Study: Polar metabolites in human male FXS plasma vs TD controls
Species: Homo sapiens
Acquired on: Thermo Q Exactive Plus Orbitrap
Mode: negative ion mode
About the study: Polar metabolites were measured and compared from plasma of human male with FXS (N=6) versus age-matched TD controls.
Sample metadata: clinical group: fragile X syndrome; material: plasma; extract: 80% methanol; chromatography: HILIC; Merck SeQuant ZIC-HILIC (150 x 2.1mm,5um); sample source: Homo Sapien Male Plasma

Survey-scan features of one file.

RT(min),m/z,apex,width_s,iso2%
6.66,229.072,8.6e4,70,-
6.66,117.045,8.5e4,16,-
6.69,309.007,2.0e5,18,-
6.69,94.976,1.9e5,23,-
6.69,123.901,1.1e5,36,-
6.69,114.051,9.0e4,9,-
6.69,95.009,7.0e4,33,-
6.69,288.022,3.3e5,11,-
6.71,93.033,6.2e5,33,-
6.71,118.050,8.1e4,13,-
6.71,289.063,7.9e4,21,-
6.73,139.006,2.7e5,99,-
6.73,119.072,2.3e5,14,-
6.73,94.991,8.8e4,6,-
6.73,313.003,7.7e4,23,-
6.73,95.012,7.5e4,13,-
6.76,186.086,5.9e5,13,-
6.76,187.108,2.1e5,14,-
6.76,166.043,1.1e5,16,-
6.76,359.145,8.4e4,13,-
6.76,212.023,7.5e4,10,-
6.76,139.039,6.9e4,17,-
6.76,141.066,6.4e4,6,-
6.78,202.048,2.5e5,17,-
6.78,137.986,1.1e5,34,-
6.78,413.999,1.1e5,16,-
6.79,342.043,5.8e5,13,2
6.79,383.123,2.8e5,12,-
6.79,420.021,1.5e5,13,10
6.79,391.155,1.3e5,17,-
6.79,360.052,1.1e5,13,-
6.81,151.060,7.4e5,14,-
6.81,177.040,6.8e5,20,-
6.81,120.065,4.8e5,101,-
6.81,371.134,1.6e5,13,-
6.81,432.009,1.3e5,13,9
6.81,163.039,1.2e5,19,-
6.81,402.010,9.2e4,13,-
6.81,157.086,8.9e4,60,-
6.81,147.055,7.9e4,10,-
6.81,150.055,7.7e4,19,-
6.83,170.996,7.1e5,104,-
6.83,89.013,2.0e5,13,-
6.83,219.051,1.8e5,14,-
6.83,212.094,1.8e5,14,-
6.83,150.022,1.6e5,16,-
6.83,199.073,1.4e5,11,-
6.83,155.035,1.3e5,9,-
6.83,213.077,1.2e5,26,-
6.83,185.046,1.2e5,24,-
6.83,103.998,1.2e5,113,-
6.83,172.051,1.1e5,11,-
6.83,136.014,8.3e4,24,-
6.83,152.071,8.3e4,17,-
6.83,127.039,7.9e4,26,-
6.83,218.068,7.3e4,6,-
6.83,197.082,7.0e4,7,-
6.83,240.100,6.7e4,4,-
6.83,356.028,6.6e4,16,-
6.85,133.051,7.1e5,16,-
6.85,324.073,1.1e5,11,-
6.85,217.119,9.9e4,10,-
6.85,163.985,8.7e4,16,-
6.85,217.072,7.9e4,10,-
6.85,108.032,6.7e4,9,-
6.85,220.083,6.6e4,9,-
6.88,115.050,9.1e4,6,-
6.88,180.077,9.0e4,11,-
6.88,188.093,8.5e4,9,-
6.88,95.060,8.2e4,7,-
6.88,126.055,7.8e4,9,-
6.88,151.039,7.4e4,13,-
6.88,187.097,7.3e4,6,-
6.88,372.866,6.3e4,47,-
6.90,155.946,7.0e5,77,-
6.90,234.921,3.4e5,74,-
6.90,341.109,2.4e5,16,-
6.90,203.103,1.6e5,11,-
6.90,145.061,1.3e5,14,-
6.90,235.953,7.6e4,7,-
6.92,233.924,5.8e5,74,-
6.92,156.943,4.3e5,76,-
6.92,293.891,3.2e5,19,-
6.92,406.903,2.7e5,85,-
6.92,171.040,9.9e4,31,-
6.92,366.053,7.1e4,30,-
6.92,95.012,6.4e4,6,-
6.93,312.899,1.3e5,22,-
6.95,135.944,3.0e5,279,-
6.95,90.970,2.7e5,104,-
6.95,156.951,9.4e4,40,-
6.95,266.090,8.3e4,7,-
6.95,311.902,1.8e5,19,-
6.97,294.888,2.0e5,16,-
6.97,137.939,1.2e5,30,-
6.97,118.050,8.0e4,9,-
7.00,122.975,3.9e5,79,-
7.00,269.063,2.3e5,14,-
7.02,114.018,5.3e5,13,-
7.02,183.067,2.4e5,23,-
7.02,203.093,2.0e5,33,-
7.02,94.982,1.9e5,16,-
7.02,94.976,1.7e5,20,-
7.02,154.061,1.7e5,51,-
7.02,169.051,1.6e5,10,-
7.02,199.073,1.6e5,11,-
7.02,142.040,1.6e5,16,-
7.02,155.035,1.5e5,16,-
7.02,158.035,1.5e5,9,-
7.02,217.083,1.5e5,16,-
7.02,185.046,1.2e5,4,-
7.02,147.055,1.1e5,9,-
7.02,172.051,1.0e5,10,-
7.02,153.030,1.0e5,6,-
7.02,217.072,8.1e4,9,-
7.04,200.093,2.3e5,24,-
7.04,72.992,2.0e5,170,-
7.04,118.003,1.8e5,16,-
7.04,204.088,1.8e5,23,-
7.04,386.973,1.8e5,11,-
7.04,129.031,1.6e5,60,-
7.04,74.992,1.5e5,46,-
7.04,108.032,1.2e5,7,-
7.04,247.094,9.8e4,17,-
7.04,109.028,8.4e4,47,-
7.04,146.081,8.3e4,14,-
7.04,78.973,8.0e4,24,-
7.04,238.084,7.0e4,7,-
7.07,308.995,9.6e4,10,-
7.09,167.012,2.5e5,9,-
7.09,144.029,1.1e5,14,-
7.09,146.045,8.3e4,26,-
7.09,117.054,8.1e4,43,-
7.11,175.061,8.1e5,17,-
7.11,186.078,7.9e5,24,-
7.11,150.066,7.8e5,26,-
7.11,198.078,5.9e5,33,-
7.11,177.077,5.1e5,11,-
7.11,187.062,4.5e5,46,-
7.11,173.082,4.4e5,10,-
7.11,160.051,3.9e5,11,-
7.11,119.024,3.9e5,24,-
7.11,210.078,3.5e5,11,-
7.11,158.046,3.5e5,6,-
7.11,190.073,3.2e5,11,-
7.11,184.062,3.2e5,33,-
7.11,167.027,3.2e5,4,-
7.11,150.030,2.8e5,9,-
7.11,108.055,2.7e5,24,-
7.11,139.050,2.4e5,9,-
7.11,161.082,2.4e5,10,-
7.11,212.094,2.3e5,43,-
7.11,200.057,2.3e5,18,-
7.11,222.098,2.2e5,8,-
7.11,165.077,2.0e5,11,-
7.11,178.061,2.0e5,18,-
7.11,87.019,1.9e5,11,-
7.11,211.073,1.7e5,23,-
7.11,94.040,1.5e5,9,-
7.11,162.030,1.5e5,21,-
7.11,203.057,1.5e5,11,-
7.11,199.010,1.5e5,10,-
7.11,176.046,1.5e5,9,-
7.11,287.052,1.5e5,10,-
7.11,176.082,1.4e5,11,-
7.11,278.070,1.1e5,9,-
7.11,215.093,1.1e5,36,-
7.11,215.056,1.0e5,33,-
7.11,180.077,9.7e4,7,-
7.11,228.995,6.8e4,14,-
7.14,166.012,6.1e5,20,-
7.14,303.058,4.1e5,9,-
7.14,183.015,2.4e5,14,-
7.14,139.025,2.2e5,11,-
7.14,112.998,2.1e5,11,-
7.14,94.976,1.7e5,11,-
7.14,334.992,1.5e5,7,-
7.14,316.981,1.2e5,10,-
7.14,238.007,8.3e4,9,-
7.14,136.990,8.2e4,9,-
7.14,165.066,7.9e4,24,-
7.14,220.083,7.0e4,7,-
7.16,182.031,7.8e5,10,-
7.16,173.092,4.3e5,14,-
7.16,239.003,2.8e5,9,-
7.16,95.009,6.9e4,11,-
7.17,297.022,7.5e4,9,-
7.17,379.013,6.5e4,11,-
7.19,93.033,6.2e5,37,-
7.19,180.999,5.2e5,11,-
7.19,165.005,4.2e5,16,-
7.19,103.002,2.8e5,23,-
7.19,165.018,1.8e5,53,-
7.19,187.006,1.2e5,6,-
7.19,479.197,9.8e4,11,-
7.19,79.956,9.7e4,16,-
7.19,112.014,9.2e4,14,-
7.19,96.019,8.5e4,13,-
7.19,493.213,8.3e4,11,-
7.19,207.000,7.4e4,6,-
7.19,222.978,6.4e4,13,-
7.19,266.946,6.3e4,10,-
7.21,189.002,4.8e5,14,-
7.21,124.014,3.7e5,28,-
7.21,119.060,1.8e5,21,-
7.21,94.982,1.7e5,16,-
7.21,135.066,1.5e5,11,-
7.21,158.071,1.4e5,16,-
7.21,126.027,8.3e4,21,-
7.23,82.040,7.0e5,9,-
7.23,107.043,6.6e5,24,-
7.23,147.067,6.5e5,24,-
7.23,124.050,5.9e5,31,-
7.23,107.024,5.4e5,9,-
7.23,108.019,5.4e5,9,-
7.23,95.024,5.0e5,9,-
7.23,162.066,5.0e5,33,-
7.23,172.062,4.9e5,24,-
7.23,110.035,4.8e5,13,-
7.23,125.034,4.3e5,9,-
7.23,137.035,3.9e5,9,-
7.23,141.018,3.7e5,36,-
7.23,202.073,3.7e5,26,-
7.23,99.019,3.4e5,9,-
7.23,94.003,3.0e5,6,-
7.23,108.038,2.9e5,24,-
7.23,138.066,2.9e5,13,-
7.23,96.055,2.7e5,23,-
7.23,123.019,2.6e5,24,-
7.23,135.055,2.5e5,24,-
7.23,133.059,2.5e5,18,-
7.23,152.045,2.5e5,9,-
7.23,139.050,2.5e5,17,-
7.23,138.030,2.4e5,18,-
7.23,150.030,2.3e5,7,-
7.23,146.054,2.3e5,7,-
7.23,134.071,2.2e5,7,-
7.23,160.061,2.1e5,53,-
7.23,120.019,2.0e5,9,-
7.23,166.061,2.0e5,27,-
7.23,132.019,1.9e5,23,-
7.23,76.003,1.8e5,6,-
7.23,148.062,1.8e5,18,-
7.23,115.014,1.8e5,6,-
7.23,191.093,1.7e5,21,-
7.23,111.055,1.7e5,9,-
7.23,547.043,1.5e5,9,-
7.23,135.019,1.5e5,11,-
7.23,140.045,1.3e5,9,-
7.23,167.007,1.3e5,9,-
7.23,104.024,1.3e5,6,-
7.23,167.035,1.2e5,9,-
7.23,98.035,1.2e5,7,-
7.23,123.030,1.2e5,7,-
7.23,100.003,1.2e5,6,-
7.23,136.039,1.1e5,50,-
7.23,155.045,1.1e5,6,-
7.23,182.046,1.1e5,10,-
7.23,172.070,1.0e5,7,-
7.23,217.072,9.9e4,23,-
7.23,137.046,9.2e4,7,-
7.23,187.073,9.2e4,13,-
7.23,144.019,9.2e4,11,-
7.23,147.055,8.6e4,7,-
7.23,115.029,8.4e4,10,-
7.23,189.041,7.9e4,6,-
7.23,197.082,7.9e4,10,-
7.23,162.041,7.9e4,6,-
7.23,167.032,7.8e4,9,-
7.23,180.077,7.0e4,6,-
7.23,245.114,6.9e4,16,-
7.23,96.044,6.7e4,7,-
7.23,331.053,6.3e4,11,-
7.26,167.030,1.8e5,10,-
7.28,102.055,6.8e5,16,-
7.28,330.862,6.3e5,13,-
7.28,142.916,2.9e5,10,-
7.28,166.950,1.6e5,23,-
7.28,256.879,1.4e5,11,-
7.28,178.814,1.1e5,6,-
7.28,297.823,8.0e4,6,-
7.28,257.819,4.6e5,5,-
7.28,255.822,4.4e5,5,-
7.28,259.816,1.6e5,5,-
7.28,299.820,6.9e4,6,-
7.28,221.842,6.8e4,6,-
7.30,332.860,7.2e5,12,12
7.30,140.918,3.0e5,10,-
7.30,255.881,1.8e5,15,-
7.30,410.837,1.6e5,9,13
7.30,144.066,8.5e4,7,-
7.31,408.839,1.4e5,10,-
7.33,260.730,6.0e5,7,-
7.33,258.733,4.7e5,7,-
7.33,262.728,3.6e5,7,33
7.33,220.776,2.4e5,10,-
7.33,224.979,2.3e5,7,-
7.33,256.735,2.0e5,7,-
7.33,253.884,1.7e5,11,-
7.33,306.678,1.4e5,6,-
7.33,302.683,1.2e5,6,-
7.33,94.992,1.1e5,36,-
7.33,268.929,9.6e4,9,-
7.33,216.954,8.4e4,6,-
7.33,308.676,8.2e4,4,-
7.33,151.039,8.2e4,10,-
7.33,270.927,7.4e4,9,-
7.33,300.685,6.3e4,4,-
7.33,304.680,1.9e5,7,-
7.35,199.804,7.3e5,24,-
7.35,94.982,1.5e5,14,-
7.35,257.116,1.1e5,14,-
7.35,127.039,1.1e5,9,-
7.35,140.034,9.4e4,14,-
7.35,222.078,8.4e4,7,-
7.35,226.976,7.7e4,6,-
7.35,276.100,7.4e4,4,-
7.35,215.056,7.4e4,7,-
7.35,165.066,7.3e4,7,-
7.35,258.100,6.8e4,13,-
7.35,250.085,6.6e4,4,-
7.35,240.100,6.5e4,4,-
7.35,256.084,6.4e4,11,-
7.38,191.056,3.9e5,21,-
7.38,258.982,2.1e5,17,-
7.38,201.801,1.6e5,23,-
7.40,167.028,4.6e5,19,-
7.40,173.008,4.2e5,11,-
7.40,163.024,3.3e5,29,-
7.40,164.835,2.8e5,11,-
7.40,260.980,2.5e5,14,-
7.40,299.125,1.0e5,9,-
7.40,257.939,1.0e5,19,-
7.40,253.019,9.7e4,7,-
7.40,328.169,1.4e5,9,29
7.40,238.007,9.5e4,7,-
7.42,134.894,6.9e5,23,-
7.42,182.824,4.6e5,9,-
7.42,239.003,3.7e5,7,-
7.42,180.826,2.7e5,9,-
7.42,260.998,2.3e5,7,-
7.42,262.996,2.3e5,7,-
7.42,150.030,2.0e5,7,-
7.42,184.822,1.9e5,9,-
7.42,140.045,1.6e5,14,-
7.42,203.057,1.4e5,6,-
7.42,167.031,1.4e5,7,-
7.42,194.996,9.8e4,7,-
7.42,171.830,7.2e4,7,-
7.43,316.981,1.8e5,6,-
7.45,165.836,6.8e5,14,-
7.45,163.839,6.3e5,14,-
7.45,140.871,1.9e5,13,-
7.45,194.905,9.5e4,9,-
7.45,212.935,7.8e4,9,-
7.47,136.876,6.1e5,10,-
7.47,138.874,5.4e5,11,-
7.47,164.839,5.1e5,13,-
7.47,116.024,4.4e5,7,-
7.47,212.928,3.3e5,14,-
7.47,161.082,2.7e5,19,-
7.47,147.029,2.6e5,36,-
7.47,228.089,2.6e5,3,-
7.47,173.957,2.3e5,13,-
7.47,196.063,2.3e5,37,-
7.47,243.100,2.3e5,3,-
7.47,229.084,2.0e5,4,-
7.47,255.100,1.8e5,5,-
7.47,224.094,1.8e5,4,-
7.47,230.104,1.8e5,6,-
7.47,199.062,1.7e5,17,-
7.47,242.104,1.6e5,10,-
7.47,199.073,1.6e5,6,-
7.47,244.084,1.4e5,6,-
7.47,171.077,1.3e5,16,-
7.47,269.116,1.2e5,7,-
7.47,266.116,1.1e5,4,-
7.47,282.111,9.8e4,4,-
7.47,246.100,9.5e4,6,-
7.47,218.104,9.4e4,16,-
7.47,231.100,9.1e4,4,-
7.47,147.055,9.0e4,7,-
7.47,280.096,9.0e4,4,-
7.47,249.089,8.9e4,4,-
7.47,294.111,8.5e4,4,-
7.47,227.068,8.4e4,4,-
7.47,239.069,8.3e4,4,-
7.47,257.079,7.1e4,4,-
7.47,234.099,6.5e4,7,-
7.47,271.057,6.4e4,11,-
7.47,271.095,6.3e4,19,-
7.47,224.057,6.3e4,7,-
7.48,314.906,6.4e5,10,-
7.49,336.899,7.5e5,11,16
7.49,234.921,5.7e5,10,-
7.49,189.087,5.5e5,9,-
7.49,313.909,3.8e5,10,-
7.49,329.923,3.7e5,9,-
7.49,259.921,2.9e5,9,-
7.49,145.061,2.2e5,14,-
